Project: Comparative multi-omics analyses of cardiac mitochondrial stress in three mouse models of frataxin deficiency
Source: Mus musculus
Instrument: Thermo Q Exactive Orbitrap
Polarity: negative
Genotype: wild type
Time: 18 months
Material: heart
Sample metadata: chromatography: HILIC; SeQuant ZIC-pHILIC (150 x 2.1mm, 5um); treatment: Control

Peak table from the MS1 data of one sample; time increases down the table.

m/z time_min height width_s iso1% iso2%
275.089 6.61 2.1e5 11 11 -
143.991 6.61 1.2e5 28 - -
352.105 6.61 6.9e4 102 - -
226.083 6.61 4.9e4 8 - -
286.974 6.61 3.8e4 26 - -
101.981 6.61 3.6e4 23 - -
119.947 6.63 5.6e4 23 - -
204.034 6.63 5.2e4 12 - -
176.981 6.63 2.9e4 104 - -
204.067 6.65 1.1e5 10 12 -
194.906 6.65 6.9e4 30 - -
187.109 6.65 3.6e4 11 - -
305.023 6.68 9.5e4 42 - -
387.026 6.68 4.4e4 34 - -
117.056 6.70 2.1e5 30 7 -
253.093 6.70 1.1e5 12 - -
162.023 6.70 8.3e4 10 - -
167.046 6.72 1.4e5 27 13 -
320.171 6.72 3.1e4 12 - -
272.125 6.74 6.4e4 9 - -
552.092 6.74 2.9e4 12 - -
192.034 6.76 9.0e4 10 - -
133.052 6.76 6.1e4 66 - -
194.049 6.76 3.3e4 9 - -
119.030 6.76 2.8e4 99 - -
224.028 6.76 2.7e4 10 - -
246.075 6.78 3.3e5 15 12 -
249.049 6.78 2.1e5 13 13 -
147.045 6.78 1.2e5 11 - -
351.133 6.78 1.1e5 10 21 -
222.030 6.78 9.5e4 13 - -
306.083 6.78 9.4e4 10 20 -
388.086 6.78 7.3e4 10 31 -
328.078 6.78 5.3e4 9 - -
470.089 6.78 5.2e4 10 39 -
165.069 6.78 2.8e4 9 - -
125.900 6.78 2.6e4 18 - -
146.966 6.80 3.7e5 19 - -
248.054 6.80 3.5e4 14 - -
103.004 6.83 9.0e4 10 - -
208.935 6.85 4.2e4 15 - -
185.007 6.85 3.0e4 8 - -
122.025 6.89 1.5e5 44 - -
242.007 6.89 5.6e4 28 - -
260.060 6.89 4.4e4 11 - -
201.088 6.91 2.3e5 9 9 -
163.018 6.91 9.2e4 11 - -
338.088 6.91 3.9e4 11 - -
235.072 6.91 3.7e4 14 - -
257.089 6.91 3.5e4 9 - -
486.144 6.91 3.2e4 16 - -
136.007 6.91 2.9e4 11 - -
265.030 6.91 2.8e4 15 - -
217.083 6.93 8.1e4 9 - -
302.136 6.93 7.7e4 11 - -
186.077 6.93 4.7e4 11 - -
426.136 6.93 3.9e4 16 - -
127.040 6.95 1.2e5 19 - -
547.248 6.95 5.9e4 11 - -
404.141 6.95 4.2e4 16 - -
169.012 6.95 3.5e4 9 - -
157.062 6.95 3.1e4 17 - -
261.073 6.95 2.7e4 7 - -
320.088 6.95 2.6e4 12 - -
218.140 6.97 2.3e5 11 12 -
127.001 6.97 2.0e5 93 - -
130.082 6.97 9.3e4 10 - -
202.018 6.97 9.3e4 55 - -
170.997 6.97 6.9e4 31 - -
188.093 6.97 6.6e4 11 - -
668.361 6.97 5.8e4 9 30 -
118.051 6.97 4.6e4 16 - -
109.000 6.97 4.2e4 28 - -
141.011 6.97 3.5e4 65 - -
549.228 6.97 3.3e4 11 - -
130.080 6.97 2.8e4 14 - -
163.061 6.97 2.5e4 52 - -
213.124 6.99 3.1e5 14 9 -
237.124 6.99 2.1e5 15 15 -
344.132 6.99 2.0e5 16 15 -
465.245 6.99 6.2e4 10 - -
304.104 6.99 6.2e4 9 - -
245.071 6.99 6.0e4 9 - -
137.987 6.99 5.5e4 26 - -
154.037 6.99 5.3e4 17 - -
670.340 6.99 5.2e4 9 34 -
205.029 6.99 5.2e4 14 - -
187.061 6.99 4.6e4 15 - -
284.111 6.99 4.5e4 16 - -
752.343 6.99 4.2e4 9 - -
631.231 6.99 3.2e4 11 - -
183.027 6.99 3.0e4 14 - -
242.070 6.99 2.9e4 9 - -
294.993 6.99 2.8e4 11 - -
212.090 7.01 3.0e5 12 9 -
325.107 7.01 1.9e5 11 19 -
226.075 7.01 1.2e5 9 - -
190.018 7.01 8.9e4 19 - -
239.140 7.01 7.5e4 178 - -
142.996 7.01 5.9e4 17 - -
213.088 7.01 5.4e4 9 - -
137.010 7.01 4.0e4 128 - -
283.164 7.01 3.9e4 11 - -
128.010 7.01 3.8e4 186 - -
238.108 7.01 3.2e4 24 - -
188.020 7.01 3.2e4 25 - -
184.061 7.01 3.0e4 93 - -
134.074 7.01 2.7e4 11 - -
231.062 7.01 2.6e4 6 - -
144.103 7.01 2.6e4 10 - -
208.028 7.03 3.3e5 10 8 -
94.981 7.03 1.1e5 16 - -
173.093 7.03 8.1e4 9 - -
272.099 7.03 6.4e4 16 - -
189.034 7.03 3.7e4 9 - -
215.103 7.03 3.0e4 11 - -
168.041 7.03 2.8e4 38 - -
110.976 7.05 1.8e5 11 - -
160.061 7.05 1.3e5 10 - -
184.098 7.05 3.3e4 10 - -
354.102 7.05 2.6e4 11 - -
172.958 7.08 1.1e5 28 - -
167.979 7.08 7.5e4 10 - -
128.072 7.08 5.2e4 14 - -
215.065 7.08 4.5e4 16 - -
119.039 7.08 2.9e4 34 - -
130.051 7.10 2.7e5 25 - -
195.033 7.10 2.9e4 10 - -
132.012 7.12 2.9e5 10 7 -
246.981 7.12 5.1e4 11 - -
109.000 7.12 4.2e4 14 - -
552.192 7.12 3.7e4 9 - -
262.037 7.12 3.2e4 6 - -
190.051 7.12 2.7e4 35 - -
214.015 7.12 2.7e4 6 - -
146.966 7.14 1.3e5 10 - -
187.010 7.14 4.2e4 99 - -
470.189 7.14 3.2e4 10 - -
141.012 7.14 3.1e4 57 - -
176.093 7.16 3.5e5 10 8 -
365.031 7.16 4.6e4 12 - -
165.056 7.16 4.6e4 12 - -
399.144 7.16 2.7e4 7 - -
384.153 7.18 5.5e4 7 - -
207.077 7.18 3.0e4 11 - -
204.034 7.18 2.8e4 15 - -
431.079 7.20 1.8e5 20 15 -
303.081 7.20 1.2e5 15 - -
133.050 7.20 1.2e5 11 - -
218.087 7.20 4.9e4 12 - -
234.976 7.20 3.3e4 141 - -
125.900 7.22 2.6e4 32 - -
382.109 7.24 8.0e4 16 - -
276.062 7.24 6.8e4 14 - -
409.085 7.24 6.6e4 16 - -
365.050 7.24 6.3e4 16 - -
218.117 7.24 5.0e4 14 - -
478.161 7.24 4.9e4 15 - -
218.020 7.24 3.8e4 14 - -
330.069 7.26 1.7e5 15 12 -
219.101 7.26 7.9e4 11 - -
639.140 7.26 6.8e4 15 - -
847.198 7.26 5.5e4 9 - -
798.229 7.26 5.5e4 9 - -
392.069 7.26 4.8e4 15 - -
754.264 7.26 4.3e4 7 - -
803.235 7.26 4.0e4 6 - -
300.106 7.28 3.7e5 15 14 -
557.136 7.28 2.6e5 11 23 -
508.166 7.28 2.4e5 10 23 -
303.050 7.28 2.2e5 15 13 32
459.196 7.28 2.1e5 9 14 -
146.082 7.28 1.5e5 11 - -
268.070 7.28 1.3e5 11 - -
322.077 7.28 1.2e5 14 - -
445.200 7.28 8.1e4 10 - -
352.051 7.28 7.5e4 15 - -
776.247 7.28 5.6e4 9 39 -
825.217 7.28 4.3e4 7 - -
491.088 7.28 3.8e4 19 - -
429.191 7.28 3.3e4 10 - -
327.029 7.28 3.0e4 16 - -
382.097 7.28 2.8e4 15 - -
749.257 7.28 2.8e4 7 - -
116.043 7.28 2.6e4 150 - -
142.998 7.30 9.1e4 10 - -
325.032 7.30 7.8e4 17 - -
318.029 7.30 6.6e4 11 - -
590.170 7.30 5.4e4 11 - -
316.080 7.30 3.2e4 14 - -
321.080 7.30 2.6e4 11 - -
392.120 7.32 3.7e5 11 18 -
409.146 7.32 1.1e5 10 - -
221.030 7.32 4.3e4 14 - -
410.130 7.34 3.5e5 12 22 -
188.056 7.34 5.2e4 14 - -
202.145 7.34 2.5e4 6 - -
306.156 7.36 1.9e5 12 14 -
514.215 7.36 5.0e4 9 - -
203.104 7.36 3.6e4 14 - -
